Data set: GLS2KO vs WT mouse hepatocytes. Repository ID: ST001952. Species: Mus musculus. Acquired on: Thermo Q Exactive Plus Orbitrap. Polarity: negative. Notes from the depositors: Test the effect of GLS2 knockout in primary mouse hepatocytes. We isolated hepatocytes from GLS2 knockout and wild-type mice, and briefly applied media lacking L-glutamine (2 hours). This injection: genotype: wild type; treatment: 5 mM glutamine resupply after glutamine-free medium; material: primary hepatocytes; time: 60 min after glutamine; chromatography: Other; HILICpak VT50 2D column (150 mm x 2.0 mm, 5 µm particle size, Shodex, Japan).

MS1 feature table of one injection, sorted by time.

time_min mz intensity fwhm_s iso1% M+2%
49.45 198.9055 1.2e5 11 - -
49.45 314.0417 1.2e5 10 - -
49.45 99.1896 9.3e4 9 - -
49.45 316.0388 9.2e4 9 - -
49.45 259.9759 8.4e4 9 - -
49.45 100.9605 7.2e4 5 - -
49.45 100.4551 7.0e4 7 - -
49.45 100.9131 7.0e4 5 - -
49.45 100.6986 6.7e4 8 - -
49.45 100.9318 5.3e4 8 - -
49.45 100.9309 4.7e4 7 - -
49.46 245.9603 9.9e4 9 - -
49.46 200.9025 8.4e4 9 - -
49.46 100.9796 6.1e4 8 - -
49.47 98.9638 1.2e5 7 - -
49.47 98.9353 9.5e4 8 - -
49.47 98.9807 9.2e4 6 - -
49.47 317.0246 6.9e4 20 - -
49.47 100.9126 6.3e4 10 - -
49.49 100.8426 1.6e5 3 - -
49.49 98.9164 1.3e5 3 - -
49.49 99.4291 1.1e5 6 - -
49.49 319.0214 6.4e4 10 - -
49.50 98.8489 3.2e5 5 - -
49.50 377.9845 8.6e4 16 - -
49.52 320.0153 1.2e5 20 - -
49.52 68.9958 1.1e5 7 - -
49.52 69.0094 8.5e4 14 - -
49.52 224.8815 6.0e4 12 - -
49.52 376.9909 4.8e4 8 - -
49.53 327.9821 2.0e5 11 9 37
49.53 300.9849 9.8e4 18 - -
49.53 302.9819 5.6e4 19 - -
49.60 85.0044 3.0e5 37 - -
49.61 68.9958 1.4e5 5 - -
49.63 328.9409 1.2e5 15 - -
49.63 274.0334 9.6e4 14 5 29
49.63 226.9947 5.7e4 7 - -
49.64 250.8404 1.1e5 12 - -
49.64 126.2134 5.2e4 10 - -
49.67 126.5564 6.7e4 10 - -
49.67 129.0193 6.7e4 37 - -
49.69 126.8849 1.1e5 8 - -
49.69 126.9249 1.0e5 4 - -
49.69 107.0251 6.0e4 10 - -
49.70 126.9517 8.6e4 11 - -
49.73 226.8304 9.4e4 46 - -
49.75 115.0037 1.6e5 47 - -
49.76 126.8855 9.5e4 7 - -
49.76 318.7376 4.4e4 43 - -
49.77 384.9284 9.9e4 43 - -
49.77 126.9344 5.0e4 6 - -
49.80 126.9258 9.0e4 3 - -
49.82 126.9249 1.6e5 3 - -
49.82 126.8848 1.6e5 9 - -
49.82 126.8581 1.1e5 17 - -
49.82 189.9008 8.3e4 36 - -
49.82 76.0121 4.4e4 52 - -
49.86 126.9514 1.2e5 5 - -
49.88 69.0095 9.7e4 21 - -
49.88 127.6025 8.6e4 7 - -
49.88 327.3033 7.1e4 5 - -
49.89 126.9258 8.5e4 5 - -
49.92 340.9023 8.5e4 45 - -
49.92 126.2129 7.4e4 8 - -
49.92 127.2543 6.1e4 11 - -
49.92 170.9969 4.8e4 31 - -
49.92 100.9609 4.6e4 17 - -
49.93 127.0520 2.0e5 7 - -
49.93 413.9439 6.8e4 50 - -
49.93 302.9931 6.4e4 47 - -
49.95 327.2997 1.7e5 5 - -
49.95 586.8896 1.4e5 44 13 -
49.95 328.5136 1.2e5 15 - -
49.95 98.8484 7.7e4 5 - -
49.95 341.2762 5.6e4 4 - -
49.95 342.5683 4.6e4 7 - -
49.95 415.9594 4.3e4 17 - -
49.96 127.6016 1.1e5 7 - -
49.96 126.2140 1.1e5 7 - -
50.00 126.8578 1.4e5 7 - -
50.00 99.0500 5.4e4 6 - -
50.00 337.7399 4.7e4 49 - -
50.02 126.7583 1.9e5 8 - -
50.02 327.3021 1.3e5 4 - -
50.02 69.0095 1.1e5 3 - -
50.03 126.9515 1.4e5 9 - -
50.06 127.6019 1.3e5 13 - -
50.06 126.2134 1.2e5 17 - -
50.06 156.0303 1.1e5 27 - -
50.11 126.2141 1.2e5 6 - -
50.11 98.8484 6.4e4 7 - -
50.14 126.7600 2.3e5 4 - -
50.14 328.5133 1.8e5 6 - -
50.14 99.0496 5.5e4 6 - -
50.15 126.9246 1.7e5 6 - -
50.16 126.8577 1.4e5 7 - -
50.18 126.9525 9.4e4 5 - -
50.19 126.9347 7.7e4 11 - -
50.22 448.6499 2.9e5 49 - -
50.22 126.9255 2.1e5 9 - -
50.22 330.8108 5.1e4 6 - -
50.22 87.0088 5.1e4 57 - -
50.23 91.0037 2.9e5 63 - -
50.23 126.8844 2.9e5 5 - -
50.23 69.0095 1.5e5 26 - -
50.23 103.0401 9.9e4 26 - -
50.23 126.9186 8.1e4 13 - -
50.23 327.8216 5.2e4 5 - -
50.23 102.0197 4.7e4 3 - -
50.23 127.2553 4.6e4 7 - -
50.25 126.2141 1.1e5 3 - -
50.25 126.8751 7.0e4 7 - -
50.28 127.6022 2.1e5 9 - -
50.29 126.9249 3.4e5 7 - -
50.29 126.2135 2.2e5 4 - -
50.29 127.6018 1.9e5 3 - -
50.29 126.8589 1.3e5 5 - -
50.29 327.3035 9.2e4 4 - -
50.31 126.9516 2.8e5 18 - -
50.31 126.8854 2.5e5 5 - -
50.31 126.8844 1.9e5 7 - -
50.31 126.5563 1.4e5 9 - -
50.31 327.9901 5.3e4 7 - -
50.35 126.8835 1.1e5 7 - -
50.35 126.9344 9.0e4 5 - -
50.35 160.0616 4.5e4 48 - -
50.36 92.0255 7.1e4 59 - -
50.37 101.0244 8.3e4 59 - -
50.37 134.0489 4.8e4 62 - -
50.39 126.8582 2.5e5 13 - -
50.39 127.6026 1.9e5 6 - -
50.39 343.9015 7.0e4 18 - -
50.39 702.8412 5.0e4 11 - -
50.39 370.9575 4.4e4 6 - -
50.42 328.9043 1.8e5 54 - -
50.42 126.8749 8.9e4 16 - -
50.44 126.2138 3.0e5 5 - -
50.44 330.8087 6.2e4 8 - -
50.44 325.0411 6.2e4 11 - -
50.46 127.2544 2.2e5 4 - -
50.50 342.5685 1.1e5 7 - -
50.53 127.2542 1.9e5 6 - -
50.53 314.8945 4.8e4 11 - -
50.55 888.6235 2.4e5 41 - -
50.55 830.9958 9.5e4 36 - -
50.55 325.0416 7.6e4 10 - -
50.55 330.8094 7.5e4 7 - -
50.57 342.5714 4.9e4 7 - -
50.58 126.5575 2.0e5 3 - -
50.58 127.2555 1.7e5 5 - -
50.58 328.5170 1.1e5 11 - -
50.61 126.2141 2.9e5 10 - -
50.62 328.5134 3.3e5 24 - -
50.62 342.5683 1.3e5 19 - -
50.62 127.5248 5.2e4 11 - -
50.62 327.9894 4.9e4 6 - -
50.64 327.3000 3.2e5 7 - -
50.64 341.2765 1.2e5 8 - -
50.64 327.8245 5.0e4 14 - -
50.65 472.8458 1.2e5 19 - -
50.65 529.8667 9.4e4 45 - -
50.65 253.8092 5.9e4 16 - -
50.66 126.5574 1.2e5 8 - -
50.66 126.8660 7.2e4 12 - -
50.66 300.8789 6.7e4 5 - -
50.66 413.9440 6.4e4 3 - -
50.68 126.9333 1.4e5 14 - -
50.69 127.6029 2.3e5 6 - -
50.70 165.0193 1.2e5 24 - -
50.72 72.4070 9.7e4 7 - -
50.73 210.8666 6.0e4 17 - -
50.75 328.1012 4.5e4 17 - -
50.77 126.9347 2.7e5 12 - -
50.77 645.8181 1.8e5 32 - -
50.79 381.4733 6.5e4 7 - -
50.79 97.3858 6.0e4 6 - -
50.79 356.6248 4.9e4 20 - -
50.81 126.9209 1.7e5 22 - -
50.83 253.8094 6.3e4 9 - -
50.84 127.2528 8.0e4 25 - -
50.84 379.9556 5.5e4 15 - -
50.87 126.2127 1.7e5 7 - -
50.87 126.0309 6.8e4 88 - -
50.88 127.2552 2.9e5 6 - -
50.88 172.9106 2.2e5 25 - -
50.88 126.5576 7.9e4 8 - -
50.88 702.8405 7.3e4 8 - -
50.91 126.8842 3.1e5 5 - -
50.91 327.3025 1.4e5 7 - -
50.91 328.5175 1.3e5 15 - -
50.91 126.9988 5.8e4 6 - -
50.91 342.5717 4.3e4 7 - -
50.92 126.9345 1.8e5 8 - -
50.92 194.8925 5.9e4 24 - -
50.94 102.0197 4.8e4 7 - -
50.98 210.8666 5.6e4 5 - -
50.99 448.6500 2.5e5 10 13 -
51.01 298.8075 2.5e5 31 - -
51.01 310.9013 1.0e5 48 - -
51.01 102.0560 8.5e4 5 - -
51.01 68.9958 6.5e4 8 - -
51.01 134.0490 5.6e4 17 - -
51.01 88.0041 4.7e4 6 - -
51.02 102.0197 5.6e4 8 - -
51.05 313.9665 2.0e5 10 - -
51.05 128.0353 1.8e5 95 10 -
51.05 384.9286 9.6e4 35 - -
51.05 315.9635 5.9e4 10 - -
51.05 156.0667 5.1e4 42 - -
51.11 586.8896 1.5e5 30 - -
51.12 126.8847 1.3e5 10 - -
51.12 126.9245 1.1e5 5 - -
51.12 99.0496 7.6e4 8 - -
51.15 127.0511 2.5e5 7 - -
51.15 126.8856 8.2e4 7 - -
51.15 126.2139 8.1e4 7 - -
51.17 85.0044 2.6e5 28 - -
51.17 91.0037 2.5e5 29 - -
51.17 126.8582 9.0e4 12 - -
51.18 228.9942 3.0e5 72 - -
51.18 170.9970 6.1e4 27 - -
51.18 68.9958 5.0e4 10 - -
51.18 183.9921 4.5e4 84 - -
51.20 126.9513 7.8e4 4 - -
51.23 127.0521 1.7e5 10 - -
51.24 98.8484 5.7e4 4 - -
51.25 127.6022 8.6e4 6 - -
51.25 126.2136 8.6e4 4 - -
51.27 126.9519 8.6e4 7 - -
51.27 126.9260 8.2e4 3 - -
51.28 83.0251 1.3e5 21 - -
51.28 126.9250 1.1e5 7 - -
51.28 126.8863 5.3e4 3 - -
51.30 126.9255 1.5e5 4 - -
51.30 126.8854 9.7e4 5 - -
51.31 116.0354 7.9e4 75 - -
51.33 91.0037 2.9e5 65 - -
51.33 103.0401 1.3e5 46 3 -
51.33 126.8846 1.2e5 6 - -
51.33 69.0094 1.1e5 25 - -
51.33 132.9917 9.6e4 48 - -
51.33 126.9523 8.3e4 4 - -
51.33 68.9958 8.0e4 13 - -
51.33 127.0149 5.6e4 127 - -
51.34 248.8434 1.8e5 48 - -
51.34 242.9898 1.1e5 58 - -
51.34 117.0194 1.0e5 80 - -
51.34 250.8404 6.7e4 38 - -
51.39 69.0094 1.0e5 4 - -
51.40 127.0510 1.1e5 5 - -
51.40 126.8576 6.3e4 3 - -
51.41 126.8584 8.8e4 15 - -
51.41 127.2544 4.9e4 13 - -
51.43 126.9510 4.6e4 5 - -
51.44 89.0245 1.6e5 22 - -
51.44 69.0095 1.2e5 5 - -
51.49 89.0245 1.7e5 5 - -
51.49 72.9931 1.1e5 33 - -
51.50 98.8484 1.2e5 4 - -
51.50 372.6665 4.8e4 12 - -
51.51 371.2000 5.9e4 6 - -
51.53 318.7377 1.0e5 127 - -
51.59 127.6024 8.0e4 3 - -
51.59 126.8842 5.7e4 7 - -
51.60 127.0519 2.8e5 5 - -
51.60 99.0499 7.0e4 9 - -
51.61 126.7585 3.1e5 4 - -
51.63 83.0251 1.6e5 20 - -
51.63 69.0094 1.3e5 9 - -
51.63 126.9249 1.2e5 7 - -
51.63 68.9958 4.6e4 7 - -
51.64 316.7395 2.5e5 128 - -
51.64 362.7148 2.4e5 69 - -
51.64 360.7152 2.3e5 69 - -
51.64 126.9516 1.0e5 6 - -
51.64 126.8577 7.8e4 5 - -
51.64 78.9189 5.6e4 25 - -
51.64 328.9411 5.6e4 39 - -
51.64 127.2550 5.4e4 5 - -
51.64 126.9346 5.0e4 3 - -
51.64 126.8761 4.4e4 4 - -
51.69 127.6017 7.2e4 9 - -
51.69 126.2141 7.1e4 9 - -
51.70 126.8857 8.6e4 5 - -
51.79 126.9248 1.2e5 3 - -
51.79 69.0095 1.2e5 16 - -
51.79 72.9931 8.9e4 10 - -
51.79 126.8842 8.5e4 3 - -
51.79 126.9519 8.1e4 10 - -
51.80 126.8851 1.2e5 9 - -
51.80 126.9254 1.0e5 6 - -
51.80 68.9958 5.2e4 11 - -
51.82 126.9256 1.4e5 4 - -
51.83 98.8483 9.6e4 9 - -
51.83 127.6024 7.9e4 11 - -
51.84 99.0496 1.0e5 10 - -
51.86 126.2132 6.4e4 11 - -
51.86 372.6661 4.3e4 14 - -
51.87 126.7593 2.3e5 3 - -
51.87 89.0245 1.6e5 87 - -
51.90 127.2544 4.5e4 5 - -
51.92 80.9168 9.1e4 8 - -
51.93 126.8583 8.1e4 10 - -
51.96 126.7597 1.8e5 5 - -
51.96 80.9169 9.3e4 11 - -
52.00 126.7588 2.7e5 3 - -
52.00 126.8844 7.4e4 6 - -
52.02 78.9189 8.4e4 25 - -
52.03 126.2136 7.3e4 16 - -
52.06 100.9609 4.4e4 8 - -
52.09 127.0520 1.1e5 10 - -
52.11 126.9258 6.3e4 7 - -
52.12 69.0095 1.2e5 10 - -
52.12 126.8581 7.7e4 18 - -
52.12 126.9248 6.5e4 6 - -
52.15 72.9931 1.1e5 21 - -
52.15 126.2141 5.4e4 4 - -
52.16 126.9253 1.0e5 3 - -
52.16 218.9654 7.0e4 67 - -
52.16 158.9119 5.8e4 165 - -
52.18 98.8484 9.2e4 27 - -
52.18 126.9516 7.8e4 6 - -
52.19 126.9263 7.7e4 5 - -
52.21 127.6025 6.8e4 4 - -
52.23 99.0497 1.1e5 5 - -
52.28 127.6018 7.8e4 10 - -
52.29 126.9253 1.1e5 5 - -
52.29 126.9521 7.6e4 10 - -
52.31 126.8850 1.0e5 15 - -
52.32 126.9243 8.3e4 4 - -
52.34 126.7599 1.2e5 5 - -
52.34 123.9023 4.6e4 52 - -
52.35 96.9602 1.4e5 23 - -
52.35 75.0751 7.5e4 10 - -
52.37 102.0561 3.3e5 85 - -
52.37 101.0244 1.3e5 74 - -
52.37 126.8583 8.3e4 8 - -
52.37 227.8305 4.7e4 72 - -
52.38 72.9931 1.5e5 13 - -
52.39 127.6024 7.9e4 7 - -
52.39 134.8946 7.2e4 31 - -
52.41 96.9602 1.6e5 34 - -
52.41 240.9942 1.4e5 23 - -
52.41 126.9523 7.5e4 4 - -
52.42 259.0047 2.1e5 24 5 -
52.42 83.0251 1.9e5 31 - -
52.42 72.9931 1.9e5 37 - -
52.42 126.8844 8.2e4 10 - -
52.42 126.8586 7.9e4 10 - -
52.42 162.8818 7.8e4 28 - -
52.42 77.0130 4.8e4 18 - -
52.45 126.9515 7.2e4 5 - -
52.48 126.2131 7.1e4 12 - -
52.50 91.0037 2.5e5 38 - -
52.50 83.0251 2.2e5 34 - -
52.50 100.9609 5.5e4 29 - -
52.51 126.8580 7.1e4 8 - -
52.55 126.2138 7.4e4 10 - -
52.57 340.9023 8.5e4 132 - -
52.58 160.9115 5.2e4 92 - -
52.60 99.0496 1.2e5 8 - -
52.60 75.0751 6.5e4 9 - -
52.60 372.6664 4.4e4 8 - -
52.62 127.0523 1.8e5 7 - -
52.62 98.8484 1.3e5 5 - -
52.62 190.8848 1.3e5 65 - -
52.62 74.9423 7.9e4 5 - -
52.62 371.1995 4.5e4 6 - -
52.65 126.7590 2.1e5 5 - -
52.67 126.9518 7.5e4 10 - -
52.68 126.9251 1.1e5 12 - -
52.68 126.8846 9.5e4 10 - -
52.68 127.0524 8.7e4 5 - -
52.70 100.9609 4.3e4 4 - -
52.71 127.6025 7.4e4 9 - -
52.71 126.9245 7.1e4 7 - -
52.75 345.9743 1.6e5 419 8 -
52.75 76.0123 1.0e5 3 - -
52.77 126.7597 2.5e5 6 - -
52.77 126.8585 7.3e4 6 - -
52.77 100.9609 5.2e4 25 - -
52.78 127.0520 1.9e5 6 - -
52.78 126.9256 1.2e5 3 - -
52.80 99.0497 1.1e5 5 - -
52.80 126.8852 1.1e5 7 - -
52.80 98.8483 9.0e4 7 - -
52.80 75.0751 7.3e4 5 - -
52.80 74.9422 5.8e4 5 - -
52.90 126.2140 7.7e4 4 - -
52.90 127.6018 7.6e4 9 - -
52.90 126.8753 4.4e4 5 - -
52.91 415.9596 9.3e4 105 - -
52.91 126.9516 8.8e4 9 - -
52.93 126.7599 9.7e4 6 - -
52.96 114.9364 2.8e5 90 - -
52.96 102.0561 2.6e5 27 - -
52.96 116.9346 1.3e5 89 - -
52.96 76.0122 1.1e5 4 - -
52.97 413.9439 1.1e5 96 10 -
